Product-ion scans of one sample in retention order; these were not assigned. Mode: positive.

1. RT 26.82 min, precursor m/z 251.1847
[54.9780,283];
[56.9780,850];
[57.9461,227];
[59.9701,222];
[79.0701,391];
[80.9680,542];
[85.0480,197];
[87.9900,186];
[88.9761,142];
[93.0770,104];
[95.0580,209];
[98.9281,139];
[101.0500,543];
[105.0080,271];
[107.1060,160];
[114.8730,105];
[117.0090,132];
[118.1460,154];
[118.9160,115];
[130.1140,124];
[134.1330,352];
[138.0331,226];
[161.1191,342];
[161.9981,251];
[165.8011,287];
[175.9260,360];
[177.1151,126];
[190.2181,290];
[194.0780,925];
[195.0660,138];
[203.9000,441];
[209.2130,138];
[226.8861,148];
[231.9171,999];
[232.2390,257];
[234.9570,224]

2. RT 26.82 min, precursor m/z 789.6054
[184.1020,843];
[185.0420,999];
[185.9580,705];
[187.0160,92]

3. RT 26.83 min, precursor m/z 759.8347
[183.9150,999]

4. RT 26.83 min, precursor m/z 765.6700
[102.1360,999];
[103.1100,150];
[162.9140,43];
[184.0350,260];
[186.1110,41]

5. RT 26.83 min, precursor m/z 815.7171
[86.0130,225];
[125.0010,46];
[163.0570,46];
[184.0831,999];
[185.0161,226];
[186.0370,163];
[211.9771,53];
[443.3210,66];
[502.3170,471];
[503.3281,193];
[504.2840,51];
[506.4330,269];
[507.4880,63];
[524.2510,48];
[525.2210,65];
[526.2551,60];
[603.4800,58]

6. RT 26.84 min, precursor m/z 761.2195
[86.1021,48];
[184.0791,999];
[185.0230,291];
[186.0331,116]

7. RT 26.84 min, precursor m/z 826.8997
[86.1180,70];
[184.0760,999];
[185.0330,238];
[186.0510,106]

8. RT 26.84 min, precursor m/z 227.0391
[56.9170,73];
[69.0760,86];
[73.0340,313];
[83.1060,999];
[95.1230,50];
[107.0271,44];
[109.0750,52];
[121.0610,63];
[209.0050,43]

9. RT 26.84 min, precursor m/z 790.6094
[184.1010,999];
[185.0390,484];
[186.0591,474];
[187.0231,125]

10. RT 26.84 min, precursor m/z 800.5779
[86.0400,86];
[184.0260,999];
[185.0560,140];
[186.0910,48];
[198.0520,719]

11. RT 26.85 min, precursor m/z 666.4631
[440.2300,65];
[441.2650,176];
[442.2461,121];
[496.3320,337];
[497.3351,938];
[498.2910,999];
[552.3620,75];
[553.3530,615];
[554.3461,950];
[554.8911,40];
[609.4240,174];
[610.4171,733]

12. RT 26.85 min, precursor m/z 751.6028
[67.0411,69];
[68.9121,62];
[78.9950,54];
[81.0461,97];
[83.0690,46];
[88.0881,715];
[89.0760,75];
[91.0220,100];
[93.0940,90];
[95.0760,129];
[105.1131,77];
[107.0091,78];
[109.0340,67];
[119.1001,65];
[121.1040,94];
[133.1580,76];
[135.0560,77];
[145.0600,46];
[146.9510,262];
[149.0871,47];
[184.0611,703];
[185.1380,214];
[186.1180,165];
[266.2580,112];
[267.2940,79];
[279.1941,47];
[280.2700,45];
[361.2581,64];
[362.2310,54];
[364.2540,329];
[365.2161,232];
[387.3120,733];
[388.2690,999];
[605.6331,77];
[610.5330,70];
[627.5320,231]

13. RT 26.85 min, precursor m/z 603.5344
[67.0191,468];
[69.0631,252];
[71.0281,378];
[79.0691,129];
[81.0711,945];
[83.1011,404];
[90.9980,59];
[93.0710,175];
[95.0770,999];
[97.0841,366];
[99.0890,42];
[105.0880,70];
[107.1370,168];
[109.1141,583];
[111.0840,194];
[119.1131,68];
[121.0920,195];
[123.1421,423];
[133.0950,130];
[135.1171,151];
[137.0891,224];
[147.0421,94];
[149.1080,104];
[151.1450,104];
[153.1270,48];
[161.1210,107];
[163.1710,90];
[165.0081,43];
[175.1360,126];
[193.1610,42];
[245.2451,104];
[249.2600,77];
[267.3160,222];
[319.2791,59]

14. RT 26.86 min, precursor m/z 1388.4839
[436.9601,289];
[462.6640,406];
[492.6541,273];
[503.7520,344];
[505.9680,280];
[532.8220,377];
[533.9100,963];
[549.8240,595];
[573.9380,267];
[574.8770,659];
[575.2671,410];
[589.9650,760];
[590.9460,780];
[603.7421,716];
[604.7030,432];
[616.9041,999];
[617.8331,883];
[618.3751,323];
[620.8641,313];
[621.8641,266];
[633.8611,254];
[648.8450,278];
[649.8071,385];
[650.1650,612];
[662.9780,416];
[677.1900,528];
[678.9380,546];
[691.9070,647];
[693.1501,331];
[698.4371,396];
[698.9951,291];
[699.9261,461];
[722.8220,260];
[785.7811,425];
[786.5170,340];
[795.0970,254]

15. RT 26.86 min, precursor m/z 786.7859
[86.9820,593];
[88.0030,470];
[88.9170,999];
[97.8660,99];
[104.8960,102];
[107.0700,136];
[125.8280,347];
[126.9940,198];
[128.0460,204];
[182.9720,685];
[185.9040,68];
[502.3850,228];
[506.4030,242];
[520.3970,55];
[524.4400,497];
[603.5860,225]

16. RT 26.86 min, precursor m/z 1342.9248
[184.1780,65];
[393.1250,51];
[397.4341,69];
[439.0790,68];
[495.0590,166];
[495.4230,279];
[496.3370,431];
[497.5450,47];
[534.1500,55];
[548.5060,80];
[551.2281,578];
[552.2790,745];
[564.0790,40];
[604.9860,115];
[607.4380,999];
[607.9010,99];
[608.4800,476];
[663.4440,551];
[664.4930,201];
[700.9140,113];
[731.6400,66];
[827.2881,175];
[867.4640,132]

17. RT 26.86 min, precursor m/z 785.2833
[86.8710,108];
[125.8710,91];
[182.8360,50];
[183.8060,999];
[502.3690,41];
[506.4771,41];
[524.4440,87]

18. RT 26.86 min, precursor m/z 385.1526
[73.0181,326];
[73.8880,62];
[74.9370,68];
[91.0041,274];
[93.0650,46];
[94.9730,44];
[99.0100,43];
[149.0710,321];
[151.0661,70];
[167.1380,235];
[168.0590,61];
[169.0111,93];
[220.9290,126];
[221.2491,104];
[222.2351,47];
[223.1140,232];
[225.1220,591];
[226.0670,249];
[227.0160,999];
[229.0880,174];
[238.9840,249];
[239.9670,94];
[240.9581,313];
[275.2031,43];
[297.0640,140];
[297.8391,63];
[299.1041,124];
[300.9410,171];
[301.2761,92];
[331.1260,127];
[358.7580,106]

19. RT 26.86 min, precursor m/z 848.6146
[184.0090,999];
[185.0480,106];
[186.0480,43];
[667.5131,106]

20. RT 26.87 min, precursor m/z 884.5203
[104.0960,318];
[162.9290,74];
[183.9760,445];
[226.0441,52];
[265.8810,87];
[267.8760,213];
[278.8370,44];
[281.9001,201];
[284.0561,505];
[298.2691,72];
[308.0131,155];
[308.8660,44];
[309.7461,66];
[319.8950,118];
[322.0110,100];
[324.0421,70];
[332.8170,61];
[337.9970,94];
[383.1880,44];
[443.2721,123];
[455.0800,105];
[502.3250,999];
[504.4210,89];
[506.3320,799];
[506.8410,58];
[518.2700,165];
[531.4400,58];
[533.1600,91];
[533.4960,49];
[556.0780,54];
[571.3450,80];
[600.0840,81];
[603.6041,145];
[681.0900,52];
[740.7840,44];
[824.8990,72]

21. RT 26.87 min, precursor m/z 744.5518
[184.0500,999];
[185.0470,164];
[604.6340,122]

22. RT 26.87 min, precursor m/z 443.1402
[71.0930,96];
[121.1180,41];
[139.0551,135];
[185.0941,197];
[203.0441,999];
[240.0670,49]

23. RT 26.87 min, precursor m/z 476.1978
[86.1151,334];
[88.0430,354];
[123.1001,226];
[142.0460,993];
[149.0601,601];
[150.0691,368];
[150.9741,433];
[167.0110,470];
[168.1120,342];
[220.9890,339];
[223.0361,444];
[224.9941,373];
[226.0730,453];
[227.0620,559];
[227.9871,407];
[229.0901,306];
[239.0981,588];
[240.1460,528];
[241.0800,307];
[242.0470,661];
[283.0380,246];
[284.7501,268];
[285.9731,332];
[295.9380,236];
[297.0811,258];
[298.0360,548];
[300.0670,500];
[301.0920,675];
[301.9860,628];
[338.1660,218];
[371.2201,325];
[372.1000,639];
[385.1021,345];
[419.2801,305];
[420.2550,214];
[423.1590,999]

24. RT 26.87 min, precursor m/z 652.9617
[354.8851,52];
[356.6790,146];
[384.7500,255];
[397.9861,43];
[399.8150,164];
[400.3860,42];
[425.6641,107];
[426.8680,567];
[427.3940,43];
[430.3151,45];
[441.6511,111];
[442.0530,88];
[469.1190,108];
[480.8850,60];
[483.8160,173];
[511.0121,500];
[514.7001,100];
[525.8441,447];
[543.0750,46];
[552.5001,50];
[553.0450,999];
[558.0770,52];
[584.9131,169];
[634.6451,41]

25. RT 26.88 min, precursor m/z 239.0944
[42.9361,77];
[44.9211,142];
[56.9700,151];
[68.9860,86];
[73.0590,493];
[86.1080,89];
[87.9811,84];
[88.9280,59];
[91.0960,406];
[96.9320,141];
[103.0491,175];
[110.1350,64];
[111.9390,65];
[119.0120,60];
[124.9721,82];
[126.9571,102];
[133.9770,60];
[135.0750,54];
[136.0120,57];
[138.9291,63];
[140.0471,63];
[149.0411,123];
[152.1750,52];
[158.0910,309];
[162.9700,144];
[170.0231,62];
[179.9531,84];
[181.0741,179];
[183.2040,92];
[183.9081,111];
[194.1480,62];
[196.9160,60];
[212.0320,162];
[222.0910,999];
[223.8760,70];
[224.9580,334]

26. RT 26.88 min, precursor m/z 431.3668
[57.0680,146];
[70.9711,176];
[72.9350,247];
[80.9390,101];
[85.0640,212];
[92.0250,60];
[109.1070,172];
[118.9800,61];
[122.9920,56];
[136.9990,117];
[149.1620,121];
[150.9890,118];
[165.0530,239];
[166.0621,105];
[167.0181,999];
[176.8670,70];
[189.0581,120];
[191.1410,82];
[192.9480,64];
[206.9850,79];
[216.2110,132];
[217.0980,111];
[221.1191,77];
[234.8021,105];
[263.2371,55];
[291.3470,87];
[325.1611,56];
[325.8000,69];
[341.2150,81];
[359.9891,64];
[360.7820,229];
[361.1370,255];
[375.2470,387];
[403.4101,91];
[413.3651,108];
[431.3700,788]

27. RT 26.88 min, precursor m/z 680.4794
[264.2690,74];
[441.2160,56];
[495.2770,68];
[496.2711,413];
[497.3560,551];
[552.3171,331];
[553.3691,755];
[553.8901,57];
[608.4330,247];
[609.4230,999];
[646.7410,70];
[664.6790,233];
[665.4880,564]

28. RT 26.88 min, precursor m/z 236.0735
[55.9880,98];
[56.9621,407];
[57.9310,128];
[77.0830,91];
[95.0461,351];
[102.0521,139];
[104.0561,91];
[105.0840,91];
[107.9351,43];
[119.0020,56];
[133.0901,54];
[134.8731,61];
[140.9890,414];
[178.9641,109];
[180.0730,372];
[219.0880,999]

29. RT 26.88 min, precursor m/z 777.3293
[184.0341,234];
[185.0921,54];
[186.0871,45];
[314.3850,370];
[387.2470,53];
[388.2570,72];
[760.4200,999]

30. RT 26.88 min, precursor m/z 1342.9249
[184.1390,196];
[198.0330,78];
[282.0720,63];
[313.1430,46];
[434.2750,135];
[438.9290,108];
[440.0850,68];
[463.7250,116];
[495.2030,210];
[496.2120,212];
[497.1981,280];
[504.6720,100];
[524.2210,58];
[536.7590,52];
[551.4061,483];
[552.4131,999];
[607.2590,93];
[608.3750,98];
[609.3810,261];
[625.9631,90];
[649.7350,118];
[664.6450,306];
[665.2890,90];
[676.2730,197];
[749.3281,198];
[756.4010,136];
[926.3930,217];
[974.1940,96];
[1161.7941,67]

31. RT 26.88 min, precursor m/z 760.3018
[183.9860,999];
[314.3231,120]

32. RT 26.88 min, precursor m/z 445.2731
[57.0401,624];
[70.9641,77];
[72.9820,252];
[91.0770,255];
[121.1490,92];
[135.1100,63];
[139.0921,87];
[140.1061,41];
[149.0950,838];
[167.0160,190];
[183.0260,113];
[185.0110,136];
[186.0290,67];
[203.1100,508];
[204.0950,316];
[223.2730,40];
[225.0370,151];
[239.0860,999];
[240.1020,260];
[241.0530,65];
[277.0941,279];
[295.2890,40];
[333.1471,441];
[341.0251,125];
[343.0251,46];
[359.0030,971];
[389.1970,256]

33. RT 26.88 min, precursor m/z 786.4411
[91.1100,57];
[95.8920,236];
[97.8910,316];
[127.0730,189];
[127.8700,357];
[185.9160,132];
[341.3240,74];
[443.3010,48];
[447.2860,43];
[502.4150,462];
[504.4440,47];
[506.4380,450];
[520.3660,110];
[522.4520,65];
[524.4770,999];
[603.6160,491]

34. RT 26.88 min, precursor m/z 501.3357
[56.8960,345];
[74.0381,53];
[135.0310,65];
[149.0370,546];
[159.0221,79];
[183.0150,61];
[239.0741,478];
[240.0710,87];
[277.0560,392];
[281.0930,135];
[295.1490,799];
[296.2031,350];
[333.1130,857];
[381.3350,49];
[389.2780,999];
[445.3470,468]

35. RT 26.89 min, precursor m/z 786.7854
[183.9480,485];
[184.7780,999]

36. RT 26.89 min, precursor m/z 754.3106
[184.1351,999];
[185.0560,165];
[314.3800,131]

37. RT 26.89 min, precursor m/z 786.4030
[125.1110,41];
[126.0010,303];
[184.0660,999];
[186.0500,42];
[503.3810,47];
[507.4660,46];
[524.4360,66];
[525.4510,102];
[604.6310,74]

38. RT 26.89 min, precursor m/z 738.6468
[86.0831,45];
[184.0661,999];
[185.0850,266];
[186.0950,91];
[313.2151,65];
[599.4901,202]

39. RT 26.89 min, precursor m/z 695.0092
[371.8190,105];
[384.7660,146];
[413.8460,40];
[426.9550,196];
[468.7301,158];
[472.2580,77];
[483.7710,59];
[484.7360,47];
[485.1500,83];
[510.9940,311];
[512.0810,49];
[515.0121,89];
[525.5811,134];
[526.0060,178];
[539.4600,46];
[551.9261,74];
[552.3701,156];
[552.9530,999];
[558.0370,52];
[584.1740,61];
[584.6820,106];
[585.0031,136];
[588.8460,56];
[589.1730,40];
[592.9090,41]

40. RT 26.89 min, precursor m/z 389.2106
[56.9351,999];
[121.0600,86];
[135.0090,70];
[149.0051,736];
[182.9960,752];
[184.1020,267];
[191.0941,55];
[225.1240,234];
[239.1470,951];
[240.0721,468];
[277.1400,676];
[333.1880,426]

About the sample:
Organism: Homo sapiens
Mass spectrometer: Orbitrap Eclipse
Study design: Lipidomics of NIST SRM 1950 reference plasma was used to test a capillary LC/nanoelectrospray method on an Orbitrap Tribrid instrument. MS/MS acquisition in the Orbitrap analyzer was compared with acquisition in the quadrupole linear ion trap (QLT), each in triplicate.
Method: MS/MS in quadrupole linear ion trap
Material: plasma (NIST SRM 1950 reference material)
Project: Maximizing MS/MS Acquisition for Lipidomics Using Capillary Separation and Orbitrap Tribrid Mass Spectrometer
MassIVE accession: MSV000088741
